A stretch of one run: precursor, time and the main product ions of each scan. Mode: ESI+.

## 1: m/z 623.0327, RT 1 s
331.9528:13 393.9709:24 413.9755:16 415.9715:18 455.9872:20 475.9943:24 477.9886:41 540.0075:100 558.0150:38 623.0329:92

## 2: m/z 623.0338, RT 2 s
331.9516:12 393.9694:19 413.9748:12 415.9733:13 455.9896:18 475.9912:22 477.9901:38 540.0068:100 558.0173:30 623.0330:93

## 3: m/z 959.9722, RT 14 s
104.1067:17 122.9198:21 158.9615:15 221.0190:22 226.9503:24 242.8964:15 242.9268:40 258.8990:42 280.0900:67 296.0687:100

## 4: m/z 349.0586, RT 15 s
104.1070:16 198.9750:8 214.0073:5 221.0187:100 222.0226:8 223.0242:2 280.0920:27

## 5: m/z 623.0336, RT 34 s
331.9564:13 393.9706:24 413.9770:15 415.9693:14 455.9868:21 475.9938:23 477.9880:39 540.0069:100 558.0186:35 623.0311:95

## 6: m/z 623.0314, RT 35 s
331.9520:12 393.9712:23 413.9733:14 415.9734:13 455.9865:20 475.9940:25 477.9898:38 540.0053:100 558.0186:32 623.0345:92

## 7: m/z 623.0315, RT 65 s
331.9527:14 393.9698:26 413.9757:16 415.9739:16 455.9867:21 475.9948:28 477.9886:43 540.0051:100 558.0150:34 623.0323:96

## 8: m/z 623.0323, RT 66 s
331.9548:13 393.9686:26 413.9759:13 415.9697:13 455.9874:20 475.9937:23 477.9889:38 540.0059:100 558.0186:36 623.0327:96

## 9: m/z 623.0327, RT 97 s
331.9542:14 393.9688:24 413.9775:18 415.9718:14 455.9875:22 475.9901:23 477.9900:44 540.0066:100 558.0177:34 623.0338:96

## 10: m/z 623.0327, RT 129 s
331.9524:15 393.9694:23 413.9778:18 415.9719:14 455.9866:24 475.9915:24 477.9882:42 540.0062:100 558.0190:36 623.0305:89

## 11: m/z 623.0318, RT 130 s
393.9687:24 413.9758:17 415.9693:15 455.9893:21 475.9918:24 477.9883:37 540.0058:100 541.0055:12 558.0164:33 623.0298:82

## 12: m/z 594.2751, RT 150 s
120.0815:81 148.0569:32 173.0888:51 201.0840:56 219.1195:26 219.1491:100 247.1451:89 259.0915:77 277.1016:28 318.1815:29

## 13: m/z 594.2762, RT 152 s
120.0810:35 173.0935:42 191.1166:27 201.0930:20 219.1119:44 219.1479:100 241.0787:16 247.1439:58 259.0905:38 348.1544:24

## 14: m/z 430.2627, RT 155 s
133.0592:69 155.0748:10 157.1337:100 173.0892:8 185.1276:96 186.1355:10 199.1848:9 229.1148:23 246.1425:48 317.1835:9

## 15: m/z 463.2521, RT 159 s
116.0706:41 136.0747:87 137.0454:9 187.1060:58 188.1071:10 227.0982:8 233.1604:10 249.1601:100 250.1620:14 277.1534:26

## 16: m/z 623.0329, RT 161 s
331.9529:13 393.9717:25 413.9769:15 415.9703:16 455.9849:21 475.9940:25 477.9892:40 540.0069:100 558.0177:36 623.0320:96

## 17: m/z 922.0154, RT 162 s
124.0866:1 301.0027:1 301.0710:21 302.0714:3 303.0708:1 677.9813:1 678.9829:1 789.9618:3 791.0174:1 922.0154:100

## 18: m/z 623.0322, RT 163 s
331.9537:14 393.9684:24 413.9739:14 415.9726:14 455.9867:20 475.9934:24 477.9894:42 540.0058:100 558.0186:32 623.0322:81

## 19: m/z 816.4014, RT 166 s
199.1072:25 199.1822:24 227.1035:62 227.1554:18 227.1776:23 235.0926:21 443.1770:23 461.1896:100 462.1971:23 816.4070:18

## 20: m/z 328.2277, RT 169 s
129.1018:61 152.0632:26 153.0649:47 226.1578:26 229.0977:33 233.0257:62 234.0419:25 244.1642:100 251.0440:38 315.2046:35

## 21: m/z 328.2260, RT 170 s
129.1020:97 152.0634:47 153.0719:63 175.1150:39 215.0292:27 226.1570:26 233.0365:77 234.0316:29 244.1661:100 251.0448:64

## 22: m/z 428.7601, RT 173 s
129.1025:10 143.1192:11 171.1129:5 184.0741:16 185.0907:4 199.1800:5 235.0926:7 255.0638:100 256.0670:11 332.1459:12

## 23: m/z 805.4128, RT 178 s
167.0778:15 185.0956:24 238.1167:34 256.1283:43 261.1560:25 327.1614:50 398.2042:27 474.2170:100 475.2313:21 545.2690:39

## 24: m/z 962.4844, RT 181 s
227.1043:100 228.1041:26 314.1328:33 322.1336:25 342.1616:89 343.1658:28 429.2021:46 603.3219:22 621.3256:28 962.4905:48

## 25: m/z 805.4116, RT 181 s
185.0956:18 238.1184:25 256.1286:32 261.1578:37 309.1546:18 327.1678:40 474.2190:100 475.2220:23 545.2615:33 805.4014:22

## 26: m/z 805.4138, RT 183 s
233.1644:27 238.1153:32 256.1293:58 261.1606:37 327.1679:55 332.1956:20 474.2167:100 475.2195:24 545.2560:32 805.4133:19

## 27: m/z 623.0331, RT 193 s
331.9521:14 393.9706:26 413.9756:17 415.9729:17 455.9875:22 475.9948:27 477.9909:39 540.0046:100 558.0192:33 623.0312:96

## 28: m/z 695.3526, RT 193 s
159.0751:23 226.1550:38 272.1490:15 329.1834:22 342.1272:13 373.2072:100 374.1712:12 374.2150:17 472.2796:16 693.3525:21

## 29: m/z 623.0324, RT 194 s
331.9557:13 393.9721:22 413.9768:17 415.9742:16 455.9878:18 475.9897:21 477.9882:38 540.0059:100 558.0179:34 623.0315:93

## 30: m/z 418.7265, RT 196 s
110.0722:50 120.0797:20 132.1002:16 156.0775:100 197.1209:19 215.1387:53 253.1641:34 269.1553:17 270.1949:24 412.3069:23

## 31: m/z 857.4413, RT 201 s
185.1675:35 213.1593:100 216.0978:91 221.1252:35 249.1231:47 293.1158:41 296.1981:67 314.2024:68 380.1458:39 397.1697:44

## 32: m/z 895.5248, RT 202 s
226.1148:20 268.1629:14 283.1396:27 300.1898:15 339.2029:13 357.2084:19 493.2646:14 582.3254:100 583.3211:24 695.4011:12

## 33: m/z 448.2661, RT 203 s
155.0812:17 173.1292:13 183.1115:24 183.1497:17 226.1192:24 271.0576:100 272.0656:16 283.1408:43 296.1917:12 414.3051:11

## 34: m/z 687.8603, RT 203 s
159.0948:100 235.1084:19 246.1253:22 274.1193:23 403.1838:19 414.1740:18 490.2093:17 508.2050:19 553.2971:17 681.3973:36

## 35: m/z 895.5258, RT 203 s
226.1165:36 268.1638:20 283.1353:29 296.1877:15 300.1913:20 493.2769:18 582.3276:100 583.3243:39 695.4086:15 895.5342:28

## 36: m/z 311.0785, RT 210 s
95.0481:6 152.0642:9 153.0412:4 153.0696:16 154.0340:6 175.0132:7 224.1514:5 233.0361:20 251.0458:100 252.0424:6

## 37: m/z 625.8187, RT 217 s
148.0612:8 169.1337:10 185.1651:12 197.1266:11 213.1595:8 344.1803:18 540.0057:8 622.0286:59 623.0317:100 624.0317:19

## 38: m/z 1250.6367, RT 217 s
344.1785:24 570.1921:12 570.2803:100 571.2738:23 572.2722:7 681.3737:16 717.3492:17 718.3550:9 907.4692:14 1250.6416:44

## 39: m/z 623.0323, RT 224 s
331.9532:14 393.9707:24 413.9769:14 415.9730:15 455.9867:22 475.9930:21 477.9872:40 540.0065:100 558.0147:34 623.0322:87

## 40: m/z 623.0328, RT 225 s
393.9680:24 413.9755:15 415.9733:14 455.9867:17 475.9944:23 477.9888:37 540.0065:100 541.0068:12 558.0168:32 623.0303:91

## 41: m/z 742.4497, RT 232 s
155.0843:54 169.1333:64 197.1274:49 226.1542:65 254.1478:91 367.2298:58 373.2240:50 486.3056:56 514.3019:100 627.3884:50

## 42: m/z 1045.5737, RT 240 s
335.2357:10 460.2480:33 461.2572:12 478.2613:100 479.2653:28 496.2715:41 497.2769:12 514.2797:41 515.2885:11 532.2934:7

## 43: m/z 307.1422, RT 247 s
95.0838:13 136.0729:9 171.1203:7 199.9995:8 215.9661:17 248.0640:7 262.2100:9 282.9227:8 290.2067:100 291.2132:16

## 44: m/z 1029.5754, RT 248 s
460.2502:43 462.2644:100 463.2688:29 478.2598:68 479.2643:20 480.2743:59 496.2711:30 498.2858:42 514.2805:23 516.2987:19

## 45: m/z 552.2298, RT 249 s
184.0800:13 402.2379:15 498.2120:11 500.2053:9 518.2181:20 534.2263:19 536.1437:11 536.2343:54 537.2487:13 552.2296:100

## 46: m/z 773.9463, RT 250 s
337.2511:14 338.2543:4 462.2655:100 463.2686:29 464.2665:9 480.2756:41 481.2797:12 498.2863:28 499.2914:9 516.2968:11

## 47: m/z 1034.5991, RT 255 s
337.2513:12 462.2659:100 463.2693:33 464.2673:10 480.2763:48 481.2794:15 498.2870:32 499.2911:11 516.2973:12 1031.5939:6

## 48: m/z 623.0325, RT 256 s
393.9702:23 413.9753:14 415.9723:14 455.9854:20 475.9934:24 477.9888:41 540.0062:98 541.0095:12 558.0157:35 623.0323:100

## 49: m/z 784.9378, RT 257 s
184.0724:39 337.2501:14 462.2667:100 463.2712:31 480.2759:39 498.2859:25 520.2687:26 538.2812:99 539.2827:29 540.2831:10

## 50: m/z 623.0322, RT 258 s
331.9526:13 393.9694:24 413.9766:14 415.9717:13 455.9879:22 475.9920:24 477.9886:41 540.0055:100 558.0173:33 623.0321:94

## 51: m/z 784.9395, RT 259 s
184.0729:100 337.2448:10 462.2668:64 463.2650:18 480.2765:27 481.2762:10 498.2859:17 520.2734:20 538.2827:84 539.2864:23

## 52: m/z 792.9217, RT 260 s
184.0744:18 337.2552:15 462.2643:100 463.2677:38 480.2780:59 482.2868:14 498.2791:17 538.2830:52 554.2496:16 560.2602:14

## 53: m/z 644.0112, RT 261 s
184.0708:32 416.2395:6 416.2618:9 470.2934:9 554.2404:100 555.2454:25 556.2292:11 572.2464:6 602.0298:6 644.0169:21

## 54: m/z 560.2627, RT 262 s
171.1185:8 319.2498:7 337.2524:9 504.3108:7 506.2200:8 524.2452:11 554.2419:14 557.2633:7 558.2516:13 560.2613:100

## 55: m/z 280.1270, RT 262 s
95.0873:6 119.0876:4 149.0224:4 157.0990:3 159.1166:4 199.9972:3 203.1407:9 219.1732:100 220.1755:24 272.9789:7

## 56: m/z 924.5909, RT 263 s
337.2492:20 462.2667:100 463.2685:34 464.2658:9 480.2746:37 481.2757:8 498.2876:12 499.2874:5 922.0139:94 923.0265:18

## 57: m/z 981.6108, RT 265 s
337.2543:15 338.2544:4 462.2648:100 463.2674:29 464.2779:8 480.2744:37 481.2768:14 498.2909:10 516.2970:5 520.2773:5

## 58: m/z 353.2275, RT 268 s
143.0776:8 145.0986:13 159.1186:9 184.0712:10 185.1374:13 213.1628:10 229.0670:10 253.1817:7 351.1852:11 353.2263:100

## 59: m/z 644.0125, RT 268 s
184.0712:37 199.1494:12 316.1666:32 316.1880:52 416.1947:10 416.2589:12 526.2690:15 554.2466:100 555.2557:17 572.2567:17

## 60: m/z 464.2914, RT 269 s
199.1474:30 209.1320:30 227.1429:64 235.1471:21 253.1613:34 317.2236:41 335.2359:100 336.2348:26 353.2390:21 428.2773:24

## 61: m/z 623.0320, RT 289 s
331.9524:13 393.9703:24 413.9767:16 415.9686:16 455.9876:18 475.9941:23 477.9896:41 540.0070:100 558.0159:34 623.0317:96

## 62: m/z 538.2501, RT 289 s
125.0023:6 148.0072:4 184.0734:100 185.0794:10 361.2182:3 502.2241:8 503.2400:3 520.2243:9 521.2458:5 538.2525:58

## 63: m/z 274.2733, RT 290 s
95.0912:5 102.0928:11 106.0919:5 195.1382:9 201.1641:5 220.1102:5 230.2463:8 256.2585:14 257.2450:5 274.2695:100

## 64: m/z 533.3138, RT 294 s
104.1070:16 124.9991:5 184.0727:100 213.1650:3 258.1094:3 381.3127:6 399.3244:5 461.2680:6 479.2765:3 518.3218:12

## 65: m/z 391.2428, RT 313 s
129.0820:8 133.0696:7 167.0977:7 171.0980:9 184.0741:10 201.1320:7 203.0285:9 389.1926:11 389.2292:9 391.2394:100

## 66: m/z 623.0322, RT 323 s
393.9714:23 413.9776:13 415.9712:16 455.9836:19 475.9931:23 477.9895:42 540.0059:100 541.0105:14 558.0165:28 623.0303:84

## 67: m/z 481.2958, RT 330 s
95.0850:8 147.1177:7 159.1156:8 184.0736:100 185.0730:8 199.1511:9 213.1633:8 365.3151:16 383.3244:16 463.2809:10

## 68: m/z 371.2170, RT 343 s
99.0249:5 147.1122:5 158.1174:5 184.0753:13 247.9314:6 283.2631:5 290.2861:5 305.1324:6 324.2867:7 371.2147:100

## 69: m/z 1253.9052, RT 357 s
104.1057:5 184.0727:100 185.0732:6 496.3391:59 497.3457:15 518.3199:13 758.5721:48 759.5677:23 760.5863:6 1253.9100:21

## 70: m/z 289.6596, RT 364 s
181.0258:12 184.0788:45 214.9405:27 232.9489:11 240.0974:35 240.9566:13 252.9573:30 256.0017:100 270.9695:29 274.0108:52

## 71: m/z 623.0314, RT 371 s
184.0725:15 393.9704:19 413.9792:13 415.9719:17 455.9860:23 475.9911:19 477.9893:35 540.0056:90 558.0153:34 623.0336:100

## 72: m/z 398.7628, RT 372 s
125.0003:6 163.0142:12 181.0229:5 184.0746:11 313.1999:5 319.1949:21 331.2078:9 337.2047:100 338.2063:18 355.2142:13

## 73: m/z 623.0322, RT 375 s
184.0726:21 393.9666:18 413.9813:17 415.9719:21 455.9850:19 475.9880:19 477.9871:38 540.0073:100 558.0150:27 623.0295:84

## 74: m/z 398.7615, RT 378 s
125.0001:6 163.0154:13 184.0711:6 313.2010:8 319.1930:14 331.2145:6 337.2020:100 338.2076:19 355.2137:13 360.2209:4

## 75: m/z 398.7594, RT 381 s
163.0165:8 181.0264:4 184.0695:7 319.1893:13 320.1929:4 331.2114:12 337.2046:100 338.2087:14 339.2118:4 355.2144:8

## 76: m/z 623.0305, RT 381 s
165.0910:43 184.0731:20 301.1395:26 327.0760:36 349.2311:33 475.9922:20 477.9866:31 540.0055:100 558.0186:24 623.0324:90

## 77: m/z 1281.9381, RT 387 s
104.1069:7 184.0730:100 185.0772:7 524.3683:60 525.3728:15 758.5684:62 759.5724:32 760.5720:7 780.5571:6 1281.9403:23

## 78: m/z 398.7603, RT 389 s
124.9980:9 163.0163:17 184.0690:8 319.1471:6 319.1945:18 331.2146:16 337.2037:100 338.2093:18 339.2157:6 355.2149:15

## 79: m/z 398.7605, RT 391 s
124.9988:8 163.0144:15 181.0273:6 184.0728:13 319.1947:18 331.2149:7 337.2017:100 338.2069:20 339.2159:6 355.2087:11

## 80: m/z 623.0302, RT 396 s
184.0725:29 301.1359:16 347.2133:25 413.9735:17 455.9862:16 475.9928:27 477.9878:48 540.0040:91 558.0135:30 623.0277:100

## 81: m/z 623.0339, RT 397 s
347.2160:22 393.9691:21 413.9815:17 415.9711:17 455.9872:27 475.9892:21 477.9908:36 540.0071:100 558.0231:30 623.0311:90

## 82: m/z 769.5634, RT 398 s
146.9818:5 184.0724:100 185.0779:6 597.4843:7 598.4871:2 721.4780:8 722.4828:4 758.5699:12 759.5095:2 759.5692:5

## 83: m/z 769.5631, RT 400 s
146.9788:5 184.0732:100 185.0769:5 597.4849:6 598.4798:3 721.4788:7 722.4855:3 758.5710:11 759.5734:7

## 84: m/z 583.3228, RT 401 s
98.9849:18 155.0086:100 156.0082:5 184.0713:36 243.0331:9 267.2696:9 301.1321:11 302.1455:7 317.0626:5 341.3031:39

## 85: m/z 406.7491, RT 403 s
163.0149:22 181.0263:13 184.0714:29 255.0624:13 311.1879:12 333.1491:33 335.1617:100 336.1710:22 351.1541:18 353.1635:18

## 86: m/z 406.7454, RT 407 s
125.0033:16 163.0159:33 184.0719:40 331.1339:15 333.1539:40 334.1416:14 335.1651:100 336.1593:29 351.1583:17 353.1794:36

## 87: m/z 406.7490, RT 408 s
163.0142:24 184.0742:46 264.2722:12 327.1495:15 331.1356:12 333.1512:24 335.1666:100 336.1691:24 351.1563:15 353.1797:29

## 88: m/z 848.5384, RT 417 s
146.9821:65 184.0739:100 575.5029:18 597.4822:39 598.4920:26 721.4752:33 722.4876:20 780.5527:88 781.5591:28 782.5432:11

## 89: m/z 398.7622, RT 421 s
124.9986:5 163.0161:17 184.0730:9 313.2056:6 319.1945:24 331.2172:11 337.2028:100 338.1994:18 355.2120:14 360.2163:6

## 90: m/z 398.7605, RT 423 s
163.0154:11 184.0731:11 216.9786:6 319.1901:13 320.1991:5 331.2169:20 332.2203:5 337.2022:100 338.1971:15 355.2121:14

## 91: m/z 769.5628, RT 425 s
146.9811:7 184.0724:100 185.0771:7 575.5035:3 597.4828:7 598.4924:3 721.4736:7 722.4840:4 758.5705:13 759.5680:6

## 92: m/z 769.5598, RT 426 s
146.9805:8 184.0724:100 185.0764:7 575.5027:3 597.4871:7 598.4922:3 721.4745:8 722.4863:3 758.5695:11 759.5681:5

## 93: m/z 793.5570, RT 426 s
146.9817:38 184.0721:100 185.0722:14 597.4888:13 623.5013:9 721.4814:18 747.5007:17 780.4839:9 780.5490:37 781.5446:16

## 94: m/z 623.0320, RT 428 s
184.0704:23 331.9481:12 393.9725:26 413.9756:15 455.9847:26 475.9960:22 477.9857:37 540.0005:100 558.0126:34 623.0318:81

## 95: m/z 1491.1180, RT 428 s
184.0727:100 732.4722:13 732.5464:46 733.5518:21 758.5727:63 759.5701:25 760.5852:11 780.5522:32 781.5354:11 1491.1191:24

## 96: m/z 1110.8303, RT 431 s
146.9804:18 184.0724:21 597.4968:16 598.4842:8 721.4781:32 722.4862:14 780.3768:5 780.5513:100 781.5624:50 782.5586:11

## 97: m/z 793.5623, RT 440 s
146.9827:26 184.0725:100 185.0761:10 597.4839:12 623.4981:18 721.4760:17 722.4755:11 747.4987:14 780.5483:47 781.5601:19

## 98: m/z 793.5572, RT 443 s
146.9805:31 184.0732:100 597.4856:13 623.5017:19 721.4774:15 722.4750:9 747.4967:17 780.5496:34 781.5567:20 784.5893:8

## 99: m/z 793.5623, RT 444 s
146.9807:26 184.0731:100 185.0726:8 597.4782:10 623.4993:11 721.4797:18 747.4887:16 748.4951:8 780.5505:35 781.5558:20

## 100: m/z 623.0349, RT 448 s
184.0738:20 393.9702:24 413.9768:21 455.9853:19 475.9933:22 477.9899:44 540.0090:94 541.0164:13 558.0176:30 623.0313:100

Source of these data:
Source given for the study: animalia
Acquired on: maXis
Preparation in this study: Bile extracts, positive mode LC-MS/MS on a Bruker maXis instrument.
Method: positive mode LC-MS/MS, maXis
Material: bile
Study: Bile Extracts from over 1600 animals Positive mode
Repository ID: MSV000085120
